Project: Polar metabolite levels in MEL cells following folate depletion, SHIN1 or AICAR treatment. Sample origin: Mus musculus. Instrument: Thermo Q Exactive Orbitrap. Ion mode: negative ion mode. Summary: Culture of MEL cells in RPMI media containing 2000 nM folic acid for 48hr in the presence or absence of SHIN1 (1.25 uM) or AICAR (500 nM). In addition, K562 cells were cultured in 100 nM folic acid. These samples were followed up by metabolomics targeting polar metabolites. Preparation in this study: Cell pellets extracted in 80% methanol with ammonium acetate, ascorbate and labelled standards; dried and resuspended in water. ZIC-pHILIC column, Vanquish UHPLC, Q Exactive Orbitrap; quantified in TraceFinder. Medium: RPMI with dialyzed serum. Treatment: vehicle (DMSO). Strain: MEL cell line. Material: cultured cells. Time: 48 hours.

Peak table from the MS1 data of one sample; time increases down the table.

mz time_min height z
125.024 10.10 8.4e4 -
317.062 10.10 8.2e4 -
269.041 10.10 7.8e4 -
454.571 10.10 7.6e4 -
341.109 10.10 6.5e4 -
186.038 10.14 8.1e5 -
234.025 10.14 6.3e5 -
248.077 10.14 5.3e5 -
350.053 10.14 3.6e5 -
164.049 10.14 2.4e5 -
110.024 10.14 2.1e5 -
380.064 10.14 1.7e5 1
116.035 10.14 1.6e5 -
344.026 10.14 1.6e5 -
119.035 10.14 1.5e5 -
491.096 10.14 1.5e5 -
333.046 10.14 1.1e5 -
502.119 10.14 9.0e4 -
261.061 10.14 7.7e4 -
230.066 10.14 6.7e4 -
448.004 10.14 6.7e4 -
220.014 10.14 6.5e4 -
510.073 10.16 7.3e4 -
362.073 10.17 5.5e5 -
466.002 10.17 2.5e5 1
346.055 10.17 2.2e5 -
382.079 10.17 1.7e5 -
164.050 10.17 1.6e5 -
487.099 10.17 1.6e5 -
447.991 10.17 1.6e5 -
359.037 10.17 1.2e5 -
211.001 10.17 1.1e5 -
460.073 10.17 1.1e5 -
249.061 10.17 8.3e4 -
71.014 10.21 9.0e5 -
158.993 10.21 6.6e5 -
364.052 10.21 3.6e5 1
125.047 10.21 1.6e5 -
112.040 10.21 8.1e4 -
234.061 10.21 7.0e4 -
313.044 10.25 3.5e5 -
323.028 10.25 2.8e5 -
73.029 10.25 2.1e5 -
90.028 10.25 1.6e5 -
293.051 10.25 1.4e5 -
243.098 10.25 1.2e5 -
274.020 10.25 1.0e5 -
226.035 10.25 9.0e4 -
230.078 10.25 8.3e4 -
208.028 10.25 8.3e4 -
203.067 10.25 7.0e4 -
628.058 10.29 6.1e5 1
520.117 10.29 1.6e5 1
111.020 10.29 1.4e5 -
606.125 10.29 1.3e5 -
306.066 10.29 1.0e5 -
219.051 10.29 9.7e4 -
617.061 10.29 9.4e4 -
494.046 10.29 9.0e4 -
376.052 10.29 6.6e4 -
143.994 10.33 9.6e5 -
168.990 10.33 8.8e5 -
176.020 10.33 7.0e5 -
361.017 10.33 6.7e5 -
219.014 10.33 5.9e5 -
72.009 10.33 4.3e5 -
336.057 10.33 2.5e5 -
346.018 10.33 2.3e5 -
379.030 10.33 2.2e5 -
265.020 10.33 1.9e5 -
204.015 10.33 1.8e5 -
322.044 10.33 1.8e5 -
236.041 10.33 1.6e5 -
124.040 10.33 1.3e5 -
347.002 10.33 1.1e5 -
710.050 10.33 1.1e5 -
356.047 10.33 1.0e5 -
632.071 10.33 7.7e4 -
184.061 10.33 7.0e4 -
142.998 10.37 5.4e5 -
343.042 10.37 4.4e5 -
353.053 10.37 4.1e5 1
143.035 10.37 4.1e5 -
409.042 10.37 3.7e5 1
419.067 10.37 1.6e5 -
427.053 10.37 1.5e5 -
378.032 10.37 1.4e5 -
83.014 10.37 1.3e5 -
334.047 10.37 1.3e5 -
218.030 10.37 1.1e5 -
408.046 10.37 1.0e5 -
352.057 10.37 9.9e4 -
229.046 10.37 9.8e4 -
171.041 10.37 7.9e4 -
397.043 10.37 7.9e4 -
246.025 10.37 6.6e4 -
291.083 10.40 7.3e5 1
111.009 10.40 6.8e5 -
383.046 10.40 5.6e5 1
401.057 10.40 4.7e5 1
85.029 10.40 2.6e5 -
116.983 10.40 2.4e5 -
372.971 10.40 1.4e5 -
294.993 10.40 1.2e5 -
248.040 10.40 1.2e5 -
214.035 10.40 9.0e4 -
313.004 10.40 8.9e4 -
101.024 10.44 6.9e5 -
153.030 10.44 3.2e5 -
371.047 10.44 2.8e5 -
245.030 10.44 2.4e5 -
157.014 10.44 1.8e5 -
229.083 10.44 1.6e5 -
390.981 10.44 1.5e5 -
90.971 10.44 1.5e5 -
239.016 10.44 1.5e5 -
152.980 10.44 1.3e5 -
232.924 10.44 1.2e5 -
135.971 10.44 1.2e5 -
337.041 10.44 1.1e5 -
154.947 10.44 1.1e5 -
389.057 10.44 1.0e5 -
342.047 10.44 8.3e4 -
127.999 10.44 6.7e4 -
247.030 10.48 6.7e5 -
172.958 10.48 4.5e5 -
407.027 10.48 3.5e5 -
330.046 10.48 2.8e5 -
425.038 10.48 2.2e5 -
382.550 10.48 1.7e5 -
350.072 10.48 1.6e5 -
247.045 10.48 1.4e5 -
261.025 10.48 1.4e5 -
198.954 10.48 1.4e5 -
399.041 10.48 1.2e5 -
406.031 10.48 9.4e4 -
116.959 10.48 7.9e4 -
349.041 10.48 7.5e4 -
866.128 10.48 7.5e4 -
341.072 10.52 6.2e5 1
351.037 10.52 5.3e5 1
260.041 10.52 4.6e5 -
295.030 10.52 3.3e5 -
423.022 10.52 2.8e5 -
320.062 10.52 2.6e5 -
409.053 10.52 2.3e5 1
228.997 10.52 1.9e5 -
325.077 10.52 1.7e5 -
276.072 10.52 1.7e5 -
358.041 10.52 1.6e5 -
310.988 10.52 1.5e5 -
415.036 10.52 1.5e5 -
350.041 10.52 1.3e5 -
258.025 10.52 1.3e5 -
223.045 10.52 1.1e5 -
410.563 10.52 1.0e5 -
394.062 10.52 9.1e4 -
388.965 10.52 7.9e4 -
432.558 10.52 7.7e4 -
254.697 10.52 7.0e4 -
422.026 10.52 6.6e4 -
347.039 10.56 8.3e5 1
167.997 10.56 2.8e5 -
188.020 10.56 1.7e5 -
204.999 10.56 1.5e5 -
182.993 10.56 1.2e5 -
402.068 10.56 8.1e4 -
277.020 10.56 7.8e4 -
511.962 10.58 7.9e4 1
377.016 10.60 7.6e5 1
365.016 10.60 7.4e5 -
395.027 10.60 5.5e5 -
369.031 10.60 2.7e5 -
376.020 10.60 1.7e5 -
385.025 10.60 1.4e5 -
184.025 10.60 1.1e5 -
127.003 10.60 1.1e5 -
215.019 10.60 1.1e5 -
307.030 10.60 1.0e5 -
294.082 10.60 9.8e4 -
245.971 10.60 9.6e4 -
94.993 10.60 9.5e4 -
489.993 10.60 9.1e4 -
258.920 10.60 7.3e4 -
224.023 10.60 7.3e4 -
154.014 10.60 7.1e4 -
319.030 10.60 6.7e4 -
229.011 10.64 7.3e5 -
112.004 10.64 7.3e5 -
320.030 10.64 6.2e5 -
102.019 10.64 5.8e5 -
242.030 10.64 1.6e5 -
394.031 10.64 1.5e5 -
335.006 10.64 1.5e5 -
350.053 10.64 1.5e5 -
141.019 10.64 1.1e5 -
312.093 10.64 9.9e4 -
228.027 10.64 9.3e4 -
335.073 10.64 8.2e4 -
407.008 10.64 7.4e4 -
